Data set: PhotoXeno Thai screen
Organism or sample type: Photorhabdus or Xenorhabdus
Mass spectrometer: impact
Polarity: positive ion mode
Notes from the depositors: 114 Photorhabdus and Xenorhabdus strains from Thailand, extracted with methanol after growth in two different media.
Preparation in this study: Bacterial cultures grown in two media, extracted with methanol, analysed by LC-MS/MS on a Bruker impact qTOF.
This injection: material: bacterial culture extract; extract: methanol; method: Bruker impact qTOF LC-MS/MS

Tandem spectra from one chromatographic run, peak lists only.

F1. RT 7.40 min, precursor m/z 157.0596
S (over 40%): m/z 128.061
M (10 to 40%): m/z 115.053, 127.054, 129.067, 155.060
W (up to 10%): m/z 102.045, 103.052, 117.069, 126.045, 130.070

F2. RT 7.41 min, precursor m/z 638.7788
S (over 40%): m/z 102.066, 124.080, 133.085, 177.112
M (10 to 40%): m/z 117.090, 144.076, 146.093, 155.098, 166.090, 168.107, 188.103, 190.120, 199.125, 221.138, 243.151, 265.164
W (up to 10%): m/z 210.116, 309.191

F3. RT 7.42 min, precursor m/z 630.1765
S (over 40%): m/z 102.066, 124.080, 133.085, 146.093, 177.112
M (10 to 40%): m/z 144.076, 155.099, 166.090, 168.107, 188.103, 190.121, 199.125, 210.116, 221.139, 232.129, 243.151, 265.164
W (up to 10%): m/z 131.070

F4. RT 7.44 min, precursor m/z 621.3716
S (over 40%): m/z 124.080, 133.085, 155.098, 177.112
M (10 to 40%): m/z 102.066, 117.090, 144.076, 146.093, 166.091, 168.107, 188.102, 199.125, 210.117, 221.139, 243.152, 265.165, 321.074
W (up to 10%): m/z 232.129

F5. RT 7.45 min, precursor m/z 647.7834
S (over 40%): m/z 124.080, 133.085, 177.112
M (10 to 40%): m/z 102.066, 144.076, 146.093, 155.099, 166.090, 168.106, 188.103, 199.125, 210.116, 221.138, 243.151, 265.165
W (up to 10%): m/z 117.090, 190.120, 232.130

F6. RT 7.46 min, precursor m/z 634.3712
S (over 40%): m/z 124.080, 133.085, 177.112
M (10 to 40%): m/z 102.066, 144.076, 146.093, 155.099, 166.090, 168.107, 188.104, 199.126, 210.116, 221.138, 232.129, 243.150, 265.165
W (up to 10%): m/z 117.090, 190.120

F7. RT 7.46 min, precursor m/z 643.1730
S (over 40%): m/z 102.066, 124.080, 133.085, 177.112
M (10 to 40%): m/z 117.090, 144.076, 146.093, 155.099, 166.090, 168.106, 188.103, 190.120, 199.125, 210.116, 221.138, 243.151, 265.165
W (up to 10%): m/z 254.143

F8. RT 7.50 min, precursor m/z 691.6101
S (over 40%): m/z 124.080, 133.085, 177.112
M (10 to 40%): m/z 102.066, 117.090, 144.076, 146.093, 155.099, 166.090, 168.107, 188.103, 190.120, 199.124, 210.117, 221.138, 243.151, 265.164, 309.190

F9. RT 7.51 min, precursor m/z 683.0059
S (over 40%): m/z 124.080, 133.085, 177.112
M (10 to 40%): m/z 102.066, 117.090, 144.076, 146.093, 155.098, 166.090, 168.107, 188.102, 190.121, 199.125, 210.118, 221.139, 232.130, 243.151, 265.166

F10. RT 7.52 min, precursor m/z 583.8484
S (over 40%): m/z 102.066, 124.080, 133.085, 146.093, 177.112
M (10 to 40%): m/z 144.077, 155.098, 166.090, 168.107, 190.120, 199.125, 221.138, 243.151, 265.165
W (up to 10%): m/z 117.090, 131.070, 188.103, 210.116

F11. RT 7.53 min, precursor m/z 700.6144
S (over 40%): m/z 124.080, 133.085, 177.112
M (10 to 40%): m/z 102.066, 117.090, 144.076, 146.093, 155.099, 166.090, 168.107, 188.103, 199.125, 210.116, 221.139, 243.151, 254.142, 265.164, 698.390

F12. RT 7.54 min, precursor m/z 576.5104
S (over 40%): m/z 102.066, 124.080, 133.085, 177.112
M (10 to 40%): m/z 144.076, 146.093, 155.099, 166.090, 168.107, 188.104, 190.119, 199.125, 221.139
W (up to 10%): m/z 175.096, 210.116, 232.129, 243.151, 265.166

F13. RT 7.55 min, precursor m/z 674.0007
S (over 40%): m/z 124.080, 133.085, 177.112, 221.138
M (10 to 40%): m/z 102.066, 144.076, 146.093, 155.100, 166.090, 168.107, 188.103, 190.119, 199.124, 210.117, 232.129, 243.151, 254.142, 265.164

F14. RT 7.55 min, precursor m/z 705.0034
S (over 40%): m/z 124.080, 133.085, 177.112
M (10 to 40%): m/z 102.066, 117.090, 144.076, 146.093, 155.098, 166.090, 168.107, 188.103, 190.120, 199.125, 210.116, 221.139, 232.130, 243.151, 265.164

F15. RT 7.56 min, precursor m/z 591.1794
S (over 40%): m/z 102.066, 124.080, 133.085, 146.093, 177.112
M (10 to 40%): m/z 144.076, 155.099, 166.090, 168.107, 188.103, 199.125, 221.139, 232.130, 243.151, 265.165, 309.180
W (up to 10%): m/z 190.120, 210.117

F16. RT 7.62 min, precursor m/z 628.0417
S (over 40%): m/z 102.066, 124.080, 133.085, 177.112
M (10 to 40%): m/z 144.076, 146.093, 155.098, 166.090, 168.106, 188.103, 190.120, 199.125, 210.116, 221.138, 243.151, 265.164
W (up to 10%): m/z 117.090, 232.129

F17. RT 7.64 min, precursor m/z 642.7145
S (over 40%): m/z 102.066, 124.080, 133.085, 177.113
M (10 to 40%): m/z 117.090, 144.077, 146.093, 155.099, 166.090, 168.106, 188.103, 190.120, 199.125, 210.117, 221.138, 243.151, 265.165
W (up to 10%): m/z 254.142

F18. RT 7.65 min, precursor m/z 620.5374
S (over 40%): m/z 102.066, 124.080, 133.085, 177.113
M (10 to 40%): m/z 144.076, 146.093, 155.099, 166.090, 168.107, 188.104, 199.125, 210.116, 221.138, 243.152, 254.142, 617.345, 617.595, 617.844

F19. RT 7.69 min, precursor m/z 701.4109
S (over 40%): m/z 102.066, 124.080, 133.085, 177.112
M (10 to 40%): m/z 117.090, 144.076, 146.093, 155.099, 166.090, 168.107, 188.104, 190.119, 199.125, 210.116, 221.138, 243.151, 254.143, 265.165

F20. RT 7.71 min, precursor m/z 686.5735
S (over 40%): m/z 102.066, 124.080, 133.085
M (10 to 40%): m/z 117.090, 144.076, 146.093, 155.098, 166.090, 168.106, 177.112, 188.104
W (up to 10%): m/z 115.075, 151.084, 175.095, 190.120, 205.043, 210.117, 221.138

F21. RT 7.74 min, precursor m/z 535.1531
S (over 40%): m/z 102.066, 124.080, 133.085, 134.026, 283.120, 324.159
M (10 to 40%): m/z 144.076, 146.093, 155.098, 177.112, 220.096, 284.124, 325.163, 356.131, 358.146, 402.137
W (up to 10%): m/z 233.106, 357.134

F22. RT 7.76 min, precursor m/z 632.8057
S (over 40%): m/z 102.066, 124.080, 133.085, 177.112
M (10 to 40%): m/z 117.090, 144.076, 146.094, 155.098, 166.091, 168.107
W (up to 10%): m/z 111.071, 131.070, 134.089, 188.103, 190.120, 199.125, 210.116, 221.138

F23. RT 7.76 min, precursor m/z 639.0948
S (over 40%): m/z 102.066, 124.080, 133.085, 146.093, 177.112
M (10 to 40%): m/z 117.090, 144.076, 155.098, 166.090, 168.107, 188.104, 190.120, 199.125, 210.116, 221.139, 243.151, 265.165
W (up to 10%): m/z 131.070

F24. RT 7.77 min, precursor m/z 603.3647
S (over 40%): m/z 102.066, 124.080, 133.085, 177.112
M (10 to 40%): m/z 144.076, 146.093, 155.099, 166.089, 168.107
W (up to 10%): m/z 111.072, 115.074, 117.090, 131.070, 134.088, 188.102, 190.121, 199.125, 221.138

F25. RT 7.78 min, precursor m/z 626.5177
S (over 40%): m/z 102.066, 124.080, 133.085, 177.112
M (10 to 40%): m/z 117.090, 144.076, 146.093, 155.099, 166.090, 168.107, 188.103
W (up to 10%): m/z 111.072, 122.062, 131.070, 134.089, 199.125, 221.139, 232.129

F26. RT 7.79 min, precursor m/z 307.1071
S (over 40%): m/z 116.016
M (10 to 40%): m/z 112.021, 130.065, 131.072, 144.011, 162.022, 204.084
W (up to 10%): m/z 105.069, 117.019, 119.084, 128.061, 129.069, 146.096, 161.042, 170.096, 171.104, 176.053, 307.111

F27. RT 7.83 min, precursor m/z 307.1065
S (over 40%): m/z 116.015
M (10 to 40%): m/z 112.021, 119.085, 130.065, 131.072, 144.011, 146.096, 162.022, 204.084, 307.110
W (up to 10%): m/z 105.069, 117.019, 118.064, 128.061, 129.069, 161.042, 171.104, 176.053

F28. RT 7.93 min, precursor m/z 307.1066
S (over 40%): m/z 116.016
M (10 to 40%): m/z 112.020, 130.065, 131.072, 144.011, 162.022, 204.084
W (up to 10%): m/z 105.069, 117.057, 118.012, 118.064, 119.084, 128.061, 129.068, 146.095, 161.042, 170.096, 171.104

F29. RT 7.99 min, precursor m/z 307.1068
S (over 40%): m/z 116.016
M (10 to 40%): m/z 112.021, 119.084, 129.069, 130.065, 131.073, 144.010, 162.022, 204.084
W (up to 10%): m/z 105.069, 117.019, 128.062, 146.097, 156.080, 161.042, 171.103, 176.052, 307.111

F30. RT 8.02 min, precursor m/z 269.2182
S (over 40%): m/z 105.033
M (10 to 40%): m/z 95.084, 106.034, 109.100, 121.101, 123.044, 137.022, 140.105, 179.071, 229.087
W (up to 10%): m/z 97.968, 109.026, 115.054, 126.089, 138.999, 207.170, 220.087, 224.200

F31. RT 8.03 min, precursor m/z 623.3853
S (over 40%): m/z 102.066, 124.080, 133.085
M (10 to 40%): m/z 117.090, 144.076, 146.093, 155.099, 166.090, 168.107, 177.112, 188.103, 623.390
W (up to 10%): m/z 113.059, 131.070, 134.089, 210.116, 221.138, 232.129

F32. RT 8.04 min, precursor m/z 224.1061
S (over 40%): m/z 97.009, 109.010, 115.053, 128.061, 129.069, 130.076, 149.022
M (10 to 40%): m/z 103.051, 104.015, 105.069, 117.070, 119.085, 135.026, 138.036, 147.027, 154.074, 155.060, 164.050

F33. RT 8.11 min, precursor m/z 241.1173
S (over 40%): m/z 107.048, 135.043, 165.070, 211.075, 212.083
M (10 to 40%): m/z 103.053, 105.069, 128.061, 141.069, 152.061, 163.075, 167.085, 177.070, 183.080, 194.072, 195.080, 197.060, 213.089

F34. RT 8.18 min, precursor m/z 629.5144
S (over 40%): m/z 102.066, 124.080, 133.086
M (10 to 40%): m/z 117.090, 146.093, 155.099, 177.112, 221.138, 315.161
W (up to 10%): m/z 111.071, 131.068, 144.075, 168.107, 190.121, 199.126, 241.122, 337.144, 629.522

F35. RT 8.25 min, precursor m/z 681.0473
S (over 40%): m/z 102.066, 124.080, 133.085
M (10 to 40%): m/z 117.090, 144.077, 146.093, 155.100, 166.090, 168.107, 177.112, 188.104, 210.115
W (up to 10%): m/z 113.059, 131.070, 134.089, 221.118, 221.139, 232.128

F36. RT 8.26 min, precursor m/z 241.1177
S (over 40%): m/z 107.048, 135.043, 211.076, 212.083
M (10 to 40%): m/z 103.054, 105.069, 135.080, 141.069, 152.061, 163.075, 165.070, 167.085, 177.070, 183.080, 194.072, 197.059, 198.222, 213.089

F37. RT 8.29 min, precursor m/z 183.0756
S (over 40%): m/z 115.053, 128.061, 129.069, 153.069, 155.085, 165.070
M (10 to 40%): m/z 127.054, 141.069, 152.062, 154.075, 155.060, 166.074, 181.066
W (up to 10%): m/z 105.043, 116.057, 145.067, 164.061, 168.056

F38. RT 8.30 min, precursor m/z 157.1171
S (over 40%): m/z 115.053, 127.053, 128.061, 153.069, 155.060, 155.085
M (10 to 40%): m/z 105.043, 106.991, 116.060, 126.046, 129.066, 143.072, 145.064, 152.061, 154.075
W (up to 10%): m/z 102.048, 110.045, 124.098

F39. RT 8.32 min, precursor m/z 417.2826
S (over 40%): m/z 149.022, 417.285
M (10 to 40%): m/z 97.060, 102.066, 115.050, 116.069, 128.060, 129.071, 150.029, 152.056, 155.086, 158.092, 175.124, 185.164, 195.986, 215.037, 314.132, 400.261

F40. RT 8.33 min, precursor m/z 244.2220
S (over 40%): m/z 107.048, 154.072, 198.221, 212.082
M (10 to 40%): m/z 98.058, 105.070, 117.069, 120.080, 134.036, 135.044, 152.063, 165.070, 167.085, 177.069, 195.081, 198.075, 211.076, 213.090

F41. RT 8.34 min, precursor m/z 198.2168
S (over 40%): m/z 115.053, 128.061, 129.069, 153.069, 155.085
M (10 to 40%): m/z 116.059, 117.069, 127.054, 141.069, 143.085, 152.062, 154.076, 155.060, 156.088, 165.070
W (up to 10%): m/z 105.044, 133.064, 183.081

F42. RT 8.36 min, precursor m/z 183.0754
S (over 40%): m/z 115.053, 128.061, 129.069, 152.061, 153.069, 154.077, 155.085, 165.070
M (10 to 40%): m/z 116.058, 127.054, 141.069, 155.060, 156.088, 166.074, 181.065
W (up to 10%): m/z 139.054, 164.062, 168.058

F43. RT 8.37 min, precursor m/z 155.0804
S (over 40%): m/z 115.053, 128.061, 129.069, 152.061, 153.069
M (10 to 40%): m/z 126.046, 127.054
W (up to 10%): m/z 102.045, 105.044, 116.059, 129.044, 130.072, 139.055, 141.069, 142.076, 145.066, 150.046, 151.053

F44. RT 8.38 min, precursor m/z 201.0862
S (over 40%): m/z 115.053, 117.069, 128.061, 129.069, 143.085, 153.069, 155.085
M (10 to 40%): m/z 116.059, 127.053, 141.069, 152.062, 154.076, 155.060, 156.088, 165.070, 183.080
W (up to 10%): m/z 130.073, 133.064

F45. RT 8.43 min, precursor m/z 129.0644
S (over 40%): m/z 102.045, 115.053, 116.059, 127.054, 129.068
M (10 to 40%): m/z 103.052, 104.058, 105.048, 105.071, 111.941, 112.995, 113.962, 116.987, 117.053, 126.991

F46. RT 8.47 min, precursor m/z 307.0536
S (over 40%): m/z 135.091
M (10 to 40%): m/z 106.064, 118.064
W (up to 10%): m/z 95.085, 103.005, 108.082, 119.068, 120.080, 134.956, 136.095, 136.973, 152.942, 155.084, 199.179, 203.153, 227.177, 248.179, 270.150

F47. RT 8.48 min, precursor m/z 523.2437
S (over 40%): m/z 102.066, 124.079, 133.085
M (10 to 40%): m/z 144.076, 146.093, 166.090, 177.112, 188.102, 241.122
W (up to 10%): m/z 105.032, 115.074, 117.090, 131.069, 155.099, 168.107, 190.119, 199.094, 281.117

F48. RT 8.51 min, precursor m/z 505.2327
S (over 40%): m/z 102.066, 124.080, 133.085
M (10 to 40%): m/z 135.090, 146.093, 155.098, 177.112
W (up to 10%): m/z 113.058, 115.074, 131.069, 144.075, 163.099, 166.088, 168.109, 227.177, 248.178, 336.190, 349.184

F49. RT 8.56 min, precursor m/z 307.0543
S (over 40%): m/z 135.091
M (10 to 40%): m/z 106.064, 118.066, 134.957, 136.093, 136.974, 138.974, 157.089, 158.095, 163.123, 175.034, 186.036, 191.105, 199.178, 209.116, 230.063, 231.063, 248.175

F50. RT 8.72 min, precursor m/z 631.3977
S (over 40%): m/z 327.196
M (10 to 40%): m/z 102.066, 124.080, 133.085, 177.112, 328.200
W (up to 10%): m/z 99.079, 117.090, 131.068, 134.088, 144.076, 146.093, 155.099, 166.090, 188.102, 221.138, 329.196

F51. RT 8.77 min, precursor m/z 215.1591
S (over 40%): m/z 107.048, 152.061, 165.070
M (10 to 40%): m/z 103.053, 115.053, 128.061, 129.069, 135.043, 141.070, 151.054, 166.075, 167.085, 176.063, 177.070
W (up to 10%): m/z 108.052, 109.027, 121.028, 213.091

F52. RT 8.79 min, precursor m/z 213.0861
S (over 40%): m/z 107.048, 152.062, 165.070
M (10 to 40%): m/z 103.053, 115.053, 128.062, 135.043, 151.054, 166.077, 167.085, 176.062, 177.069
W (up to 10%): m/z 108.052, 109.027, 121.027, 129.069, 141.069, 195.079

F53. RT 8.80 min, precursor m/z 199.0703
S (over 40%): m/z 152.061, 153.068, 165.070
M (10 to 40%): m/z 98.059, 100.074, 115.053, 124.110, 128.062, 129.068, 141.070, 167.084, 176.063, 177.070, 181.065, 195.078, 197.060
W (up to 10%): m/z 139.052, 197.130

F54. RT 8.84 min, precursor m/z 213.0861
S (over 40%): m/z 107.048, 135.044, 152.062, 165.070
M (10 to 40%): m/z 103.053, 115.053, 128.061, 141.069, 166.077, 167.086, 176.063, 177.070
W (up to 10%): m/z 108.051, 109.027, 121.028, 129.069, 153.066, 194.073

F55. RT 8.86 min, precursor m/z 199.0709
S (over 40%): m/z 115.052, 117.068, 152.062, 153.069, 154.072, 165.070
M (10 to 40%): m/z 98.058, 100.075, 116.056, 124.111, 127.054, 128.061, 129.067, 141.069, 151.054, 166.078, 182.070, 197.129

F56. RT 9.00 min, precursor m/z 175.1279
S (over 40%): m/z 101.001, 115.054, 117.068, 128.063
M (10 to 40%): m/z 95.082, 101.040, 103.053, 106.069, 113.006, 116.061, 118.072, 126.999, 127.053, 129.071, 132.055, 145.081, 154.911, 155.060

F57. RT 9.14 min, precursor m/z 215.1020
S (over 40%): m/z 98.058, 114.091, 134.955
M (10 to 40%): m/z 103.051, 105.066, 107.049, 127.091, 128.951, 130.999, 131.019, 138.126, 139.127, 154.072, 158.190, 168.088, 175.075, 191.084, 211.144

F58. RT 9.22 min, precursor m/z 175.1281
S (over 40%): m/z 101.001, 106.998, 115.055, 116.060, 117.069, 128.062
M (10 to 40%): m/z 97.074, 98.068, 100.073, 108.065, 117.003, 120.077, 127.055, 129.069, 130.063, 131.974, 143.978, 155.060

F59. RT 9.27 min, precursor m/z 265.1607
S (over 40%): m/z 107.048, 135.043, 213.091
M (10 to 40%): m/z 103.053, 152.061, 165.070, 167.086, 177.070
W (up to 10%): m/z 109.027, 121.027, 123.043, 129.070, 143.086, 166.077, 176.062, 195.081, 199.075, 214.095

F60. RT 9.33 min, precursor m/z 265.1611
S (over 40%): m/z 107.047, 135.042, 213.090
M (10 to 40%): m/z 103.052, 137.058, 152.063, 165.070, 166.079, 167.085, 177.069, 195.080
W (up to 10%): m/z 117.068, 120.081, 123.043, 153.064, 191.087, 198.065, 214.093

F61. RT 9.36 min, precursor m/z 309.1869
S (over 40%): m/z 129.068, 130.077, 135.025
M (10 to 40%): m/z 128.062, 134.017, 136.974, 147.024, 253.113
W (up to 10%): m/z 109.009, 115.057, 117.070, 121.010, 126.047, 131.085, 155.060, 156.979, 161.046, 175.034

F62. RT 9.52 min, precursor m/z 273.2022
S (over 40%): m/z 95.048, 105.032, 105.069, 123.003, 123.045
M (10 to 40%): m/z 95.083, 117.069, 131.044, 131.084, 137.058, 140.949, 143.085, 147.044, 154.077, 169.134, 178.077, 197.128, 215.105

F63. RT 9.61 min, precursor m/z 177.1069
S (over 40%): m/z 101.002, 128.060
M (10 to 40%): m/z 95.060, 101.949, 105.040, 105.069, 108.079, 115.054, 116.003, 117.067, 119.085, 120.972, 125.015, 127.054, 130.976, 148.105, 155.060, 157.067

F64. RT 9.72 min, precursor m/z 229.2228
S (over 40%): m/z 172.207
M (10 to 40%): m/z 181.099
W (up to 10%): m/z 108.995, 110.095, 115.050, 119.955, 125.071, 129.068, 131.001, 135.116, 148.059, 152.037, 152.056, 154.160, 158.118, 173.209, 178.919, 226.072

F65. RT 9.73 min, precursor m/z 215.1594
S (over 40%): m/z 117.069, 128.061
M (10 to 40%): m/z 98.058, 98.097, 103.054, 105.066, 107.049, 115.053, 116.062, 131.084, 136.098, 142.076, 143.089, 155.059, 166.074, 171.114, 191.083, 213.067

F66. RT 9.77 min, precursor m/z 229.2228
S (over 40%): m/z 172.206
M (10 to 40%): m/z 173.209
W (up to 10%): m/z 99.116, 181.100

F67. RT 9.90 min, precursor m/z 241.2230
S (over 40%): m/z 165.070
M (10 to 40%): m/z 103.053, 105.069, 118.920, 120.079, 128.059, 136.929, 166.073, 228.093, 239.088
W (up to 10%): m/z 122.094, 136.948, 138.916, 154.073, 181.104, 183.026, 215.084, 227.084

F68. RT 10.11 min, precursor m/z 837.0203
S (over 40%): m/z 102.066, 124.080, 133.085, 177.112, 356.218, 455.286
M (10 to 40%): m/z 99.079, 117.090, 144.077, 146.093, 166.089, 188.103, 213.158, 217.155, 243.134, 314.206, 338.207, 618.347

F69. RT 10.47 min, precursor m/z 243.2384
S (over 40%): m/z 105.068, 120.080, 154.073, 186.221
M (10 to 40%): m/z 98.059, 98.981, 103.053, 117.069, 128.063, 129.069, 136.930, 141.071, 143.086, 153.063, 165.067, 181.109, 186.192, 187.225

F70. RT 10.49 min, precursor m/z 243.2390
S (over 40%): m/z 120.080, 186.222, 243.243
M (10 to 40%): m/z 95.086, 98.060, 105.068, 240.102
W (up to 10%): m/z 104.960, 108.988, 119.086, 143.065, 153.063, 154.072, 166.078, 181.996, 187.225, 194.093, 208.996

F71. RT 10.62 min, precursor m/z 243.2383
S (over 40%): m/z 186.220
M (10 to 40%): m/z 98.060, 105.069, 115.053, 117.070, 120.080, 129.068, 131.081, 142.077, 143.086, 187.225
W (up to 10%): m/z 99.116, 118.920, 121.085, 141.001, 141.067, 144.978, 153.066

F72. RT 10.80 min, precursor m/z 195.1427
S (over 40%): m/z 98.059
M (10 to 40%): m/z 95.045, 100.074, 107.011, 107.048, 108.065, 124.110, 135.043, 141.137, 154.074, 164.106, 169.134
W (up to 10%): m/z 104.058, 114.040, 119.049, 123.965, 130.085, 149.106

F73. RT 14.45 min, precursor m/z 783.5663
S (over 40%): m/z 393.297, 413.266
M (10 to 40%): m/z 394.301, 414.270
W (up to 10%): m/z 99.079, 117.090, 133.086, 144.076, 166.091, 177.113, 188.103, 301.141, 395.305
